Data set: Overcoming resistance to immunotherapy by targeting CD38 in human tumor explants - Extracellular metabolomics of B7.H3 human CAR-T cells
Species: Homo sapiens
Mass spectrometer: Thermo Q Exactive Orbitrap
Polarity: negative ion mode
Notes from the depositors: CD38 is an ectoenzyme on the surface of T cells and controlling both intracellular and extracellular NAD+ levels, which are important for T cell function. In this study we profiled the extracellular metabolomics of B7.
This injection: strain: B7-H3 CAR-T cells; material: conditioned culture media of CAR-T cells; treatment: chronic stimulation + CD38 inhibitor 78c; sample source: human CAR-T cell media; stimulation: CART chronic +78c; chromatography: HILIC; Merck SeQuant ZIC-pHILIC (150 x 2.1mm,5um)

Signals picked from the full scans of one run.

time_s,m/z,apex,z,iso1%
315,553.167,3.0e5,-,-
315,450.160,2.9e5,-,-
315,289.103,2.8e5,-,-
315,172.987,2.6e5,-,-
316,91.063,7.1e5,-,-
316,133.996,6.5e5,-,-
316,288.950,6.2e5,-,-
316,225.043,3.3e5,-,-
318,91.043,2.4e6,-,-
318,72.993,1.1e6,-,-
318,176.071,9.2e5,-,-
318,367.082,7.7e5,-,-
318,91.044,6.7e5,-,-
318,91.047,5.0e5,-,-
318,226.083,4.5e5,-,-
318,141.019,3.2e5,-,-
318,84.045,3.1e5,-,-
319,157.013,2.6e6,-,-
319,552.164,8.1e5,-,-
319,195.013,6.3e5,-,-
319,199.072,3.6e5,-,-
319,285.025,2.9e5,-,-
319,392.173,2.9e5,-,-
320,463.035,6.7e5,-,-
320,160.061,6.5e5,-,-
320,230.066,5.1e5,-,-
320,296.099,4.0e5,-,-
320,213.040,3.3e5,-,-
320,507.202,3.0e5,-,-
321,142.051,1.4e6,-,-
321,110.024,1.3e6,-,-
321,98.024,1.2e6,-,-
321,122.024,4.6e5,-,-
321,390.130,2.8e5,-,-
322,289.056,3.3e5,-,-
323,237.124,2.4e6,-,-
323,210.973,1.4e6,-,-
323,135.056,1.2e6,-,-
323,263.051,5.8e5,-,-
323,123.902,5.5e5,-,-
